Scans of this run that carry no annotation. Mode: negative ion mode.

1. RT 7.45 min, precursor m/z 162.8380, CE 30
30-100%: 162.8379. 5-30%: 118.9917; 142.9918. 0-5%: 68.9551; 92.9947; 101.0036; 103.0186; 106.1436; 118.0324; 120.0440; 133.0294; 161.0242.

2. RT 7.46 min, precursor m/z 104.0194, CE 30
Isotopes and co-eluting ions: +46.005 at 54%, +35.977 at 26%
30-100%: 59.1693; 60.6563; 72.0839; 72.3996; 79.2610; 101.1472.

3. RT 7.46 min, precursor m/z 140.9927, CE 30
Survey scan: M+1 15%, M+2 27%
30-100%: 57.0337; 113.2473; 129.3666; 129.7583.

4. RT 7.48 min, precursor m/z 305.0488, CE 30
30-100%: 173.0273; 174.0223; 175.0191; 287.0391; 288.0350. 5-30%: 68.0070; 130.0166; 131.0123; 181.0084; 196.1692; 197.1160; 217.0359; 218.0310; 220.9829; 243.0307; 244.0256; 249.9040; 261.0436; 262.0385; 286.0411.

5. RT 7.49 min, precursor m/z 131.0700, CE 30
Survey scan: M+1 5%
30-100%: 65.9865; 85.0645; 87.0436; 131.0706. 5-30%: 97.0599.

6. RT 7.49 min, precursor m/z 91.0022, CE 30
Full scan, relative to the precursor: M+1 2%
30-100%: 51.8678; 60.5936; 83.6579.

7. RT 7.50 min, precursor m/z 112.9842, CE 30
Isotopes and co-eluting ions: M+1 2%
30-100%: 68.9943. 0-5%: 112.9846.

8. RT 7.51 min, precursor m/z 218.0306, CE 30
30-100%: 218.0310. 5-30%: 87.0050. 0-5%: 68.9942; 71.0941; 75.0074; 86.0085; 112.9837; 130.0166; 131.0123; 132.9886; 135.0056; 159.0654; 172.0274; 173.0248; 197.0031; 198.9823; 200.0193; 201.0158.

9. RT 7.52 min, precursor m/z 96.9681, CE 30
30-100%: 78.9574. 5-30%: 79.9557.

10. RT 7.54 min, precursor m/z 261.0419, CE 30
30-100%: 130.0165; 131.0121. 5-30%: 129.0197; 217.0355; 218.0307; 243.0305; 244.0289; 261.0433. 0-5%: 219.0268.

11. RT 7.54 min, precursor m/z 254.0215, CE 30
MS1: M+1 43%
30-100%: 254.0198. 5-30%: 121.0635. 0-5%: 72.9307; 106.0389; 142.9910; 151.0175; 170.9857; 185.0262.

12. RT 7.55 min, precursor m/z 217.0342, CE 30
30-100%: 217.0358. 5-30%: 86.0084. 0-5%: 59.0124; 71.1037; 75.0074; 79.9000; 80.0309; 87.0051; 96.1243; 97.0644; 112.9837; 133.0105; 144.0313; 152.9959; 172.0253; 176.9971; 197.0031; 200.0194.

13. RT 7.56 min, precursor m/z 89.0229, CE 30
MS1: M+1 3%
30-100%: 89.0231. 5-30%: 59.0124. 0-5%: 57.9114; 63.4992; 65.4850; 87.5022.

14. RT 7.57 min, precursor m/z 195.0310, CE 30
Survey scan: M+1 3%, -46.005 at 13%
30-100%: 130.9909; 160.8402. 5-30%: 89.0041; 107.0486; 116.9993; 148.9840; 151.0386; 154.9915; 174.9995; 190.9990; 193.0153. 0-5%: 61.0087; 106.1404; 108.8496; 135.9750.

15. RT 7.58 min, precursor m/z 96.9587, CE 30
30-100%: 78.9574; 96.9584. 0-5%: 72.1391; 79.9557.

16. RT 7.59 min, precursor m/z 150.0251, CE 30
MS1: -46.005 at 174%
30-100%: 104.0194; 105.0156. 5-30%: 72.9331; 78.9986; 106.1187; 106.9562; 130.0166; 130.9924.

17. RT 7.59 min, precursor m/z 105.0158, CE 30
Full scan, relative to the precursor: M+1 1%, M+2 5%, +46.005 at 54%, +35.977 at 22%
30-100%: 70.7304; 83.2270; 86.0524. 5-30%: 60.7213.

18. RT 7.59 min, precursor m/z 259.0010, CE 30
30-100%: 129.0198; 130.0168; 154.9911; 174.9972; 181.0433. 5-30%: 87.0074; 128.0234; 131.0123; 169.0429; 195.0052; 198.9823; 216.0385; 217.0328; 242.0348.

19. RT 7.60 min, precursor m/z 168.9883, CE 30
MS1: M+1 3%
30-100%: 168.9887. 0-5%: 88.0137; 105.0138; 125.0600; 128.9948; 131.0436; 134.8644.

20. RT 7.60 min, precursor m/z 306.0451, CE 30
30-100%: 174.0243; 175.0192; 288.0329. 5-30%: 130.0166; 131.0123; 134.0643; 153.9553; 173.0269; 182.9855; 210.8046; 217.0328; 243.0307; 244.0292; 262.0385; 287.0395; 289.0333.

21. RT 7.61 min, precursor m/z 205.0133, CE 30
30-100%: 158.0106; 159.0081. 5-30%: 130.0166; 131.0122; 164.9952. 0-5%: 71.9107; 120.9889; 174.0243; 175.0193; 205.0103.

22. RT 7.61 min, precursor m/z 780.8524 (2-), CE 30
30-100%: 198.0882; 380.1599; 477.1775; 485.2892; 658.2515; 659.2425; 867.4311. 5-30%: 132.3264; 134.0599; 180.0650; 209.0935; 260.0543; 277.0845; 287.8947; 300.1671; 362.1462; 363.1288; 408.1881; 478.1778; 486.2832; 581.2303; 598.2490; 695.3943; 707.3031; 713.3839; 714.4038; 732.3015; 754.3266; 763.3478; 849.4213; 850.4084; 868.4424; 869.4460; 885.4451; 886.4456; 1022.3795.

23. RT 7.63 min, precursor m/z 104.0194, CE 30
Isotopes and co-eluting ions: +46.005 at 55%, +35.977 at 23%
30-100%: 69.7782. 5-30%: 51.4985; 57.6174; 61.0729; 80.2889; 96.3491; 97.7519.

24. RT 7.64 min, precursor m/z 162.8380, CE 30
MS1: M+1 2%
30-100%: 118.9918; 162.8380. 5-30%: 142.9912. 0-5%: 58.9231; 61.0082; 72.9349; 87.0244; 92.9947; 139.8629; 161.0242.

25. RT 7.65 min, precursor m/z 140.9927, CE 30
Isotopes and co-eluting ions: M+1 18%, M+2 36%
30-100%: 61.8180; 70.4654; 72.9378; 74.8100; 96.6539.

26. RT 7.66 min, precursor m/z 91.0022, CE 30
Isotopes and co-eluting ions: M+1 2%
30-100%: 53.1684; 67.1142; 71.8552; 73.2930; 78.6250; 89.2236.

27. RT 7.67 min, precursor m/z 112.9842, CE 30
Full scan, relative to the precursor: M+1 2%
30-100%: 68.9943. 5-30%: 112.9840.

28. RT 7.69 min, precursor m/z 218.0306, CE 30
30-100%: 218.0310. 5-30%: 87.0051. 0-5%: 68.9942; 71.9460; 75.0074; 84.0403; 86.0090; 112.9848; 114.9991; 130.0166; 131.0123; 135.0056; 142.0694; 159.0654; 172.0274; 173.0248; 198.9823; 200.0193; 201.0158.

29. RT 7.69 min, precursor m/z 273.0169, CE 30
30-100%: 169.0077; 213.0755. 5-30%: 59.0124; 87.0074; 92.9947; 125.0587; 143.0332; 187.0964; 189.0141; 214.0792. 0-5%: 99.1163.

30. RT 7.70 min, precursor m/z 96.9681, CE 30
30-100%: 78.9574. 5-30%: 79.9556.

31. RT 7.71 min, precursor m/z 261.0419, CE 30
30-100%: 130.0153; 131.0123. 5-30%: 129.0199; 217.0330; 218.0310; 243.0307; 244.0287; 261.0435. 0-5%: 216.0385; 219.0268.

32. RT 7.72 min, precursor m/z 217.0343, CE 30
30-100%: 217.0329. 5-30%: 86.0084; 87.0046. 0-5%: 69.0127; 71.1054; 75.0074; 89.0233; 112.9837; 130.0166; 133.0090; 145.0500; 152.9959; 159.0654; 172.0253; 197.0031; 200.0193.

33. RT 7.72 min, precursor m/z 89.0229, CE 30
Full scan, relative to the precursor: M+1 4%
30-100%: 89.0233. 5-30%: 59.0124; 60.9915; 65.5872. 0-5%: 53.4608.

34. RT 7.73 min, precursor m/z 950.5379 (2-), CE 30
30-100%: 846.4915; 846.9825; 861.4990; 862.0024. 5-30%: 341.1845; 384.2703; 662.3699; 662.8736; 677.3707; 740.4174; 740.9293; 760.4588; 793.4797; 793.9669; 795.9394; 796.4455; 808.4880; 808.9884; 825.4714; 825.9858; 837.9841; 838.4685; 840.4747; 840.9814; 841.4927; 847.4953; 852.4793; 852.9977; 853.4966; 862.5032; 868.4949; 869.0084; 883.4990; 884.0254. 0-5%: 284.1599; 712.4156.

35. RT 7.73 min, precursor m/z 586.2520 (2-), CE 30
30-100%: 129.0656; 339.1671; 685.2446. 5-30%: 82.1939; 87.0552; 96.0073; 104.0336; 107.7528; 113.0703; 121.8506; 133.0629; 181.0962; 195.7710; 199.9550; 224.1416; 277.1676; 285.1530; 295.1791; 336.1191; 337.1913; 369.1757; 399.1877; 469.2400; 538.2136; 577.7372; 655.2501; 660.4353; 686.2495; 775.2887; 891.7513; 1064.2090.

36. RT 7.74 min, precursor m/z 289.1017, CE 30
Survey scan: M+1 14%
30-100%: 59.0124; 87.0074; 130.0166; 131.0151; 157.0768; 185.0023.

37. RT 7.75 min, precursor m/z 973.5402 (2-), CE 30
30-100%: 846.4926; 846.9836; 861.4992; 862.0030; 862.5095. 5-30%: 796.4542; 808.4634; 808.9651; 825.4691; 825.9893; 831.9895; 840.4800; 840.9819; 847.5004; 852.4977; 853.0038; 853.4745; 868.4985; 869.0085; 883.4935; 884.0192. 0-5%: 284.8290; 402.0475; 463.3005; 662.8729; 669.3629; 712.9210; 787.4491; 793.9656; 795.9427; 831.4890; 837.9852; 861.6686; 884.5211; 1195.7192; 1902.1920.

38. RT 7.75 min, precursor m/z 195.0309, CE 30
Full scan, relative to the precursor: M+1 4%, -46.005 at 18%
30-100%: 130.9910; 160.8404. 5-30%: 69.8850; 89.0032; 116.9981; 131.9949; 148.9840; 151.0386; 154.9915; 174.9973; 179.8864; 190.9990. 0-5%: 65.9789; 162.0524.

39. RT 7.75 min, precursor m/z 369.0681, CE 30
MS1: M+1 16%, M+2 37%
30-100%: 63.8994; 70.9612; 108.9811; 131.0521; 135.1024; 180.0902; 211.2436; 246.9993; 264.9882; 289.1032; 341.7831.

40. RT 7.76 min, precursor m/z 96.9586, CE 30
30-100%: 78.9574; 96.9584. 0-5%: 79.9556.

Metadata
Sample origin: Homo sapiens
Instrument: Agilent 6545 QTOF
Study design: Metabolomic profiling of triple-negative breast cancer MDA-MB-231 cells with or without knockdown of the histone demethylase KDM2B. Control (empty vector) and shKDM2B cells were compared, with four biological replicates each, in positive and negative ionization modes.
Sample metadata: material: breast cancer cells; extract: 80% methanol; strain: MDA-MB-231; genotype: KDM2B knockdown (shKDM2B); chromatography: Reversed phase; Agilent InfityLab Poroshell 120 SB-C18 (100 x 2.1mm, 2.7um)
Title: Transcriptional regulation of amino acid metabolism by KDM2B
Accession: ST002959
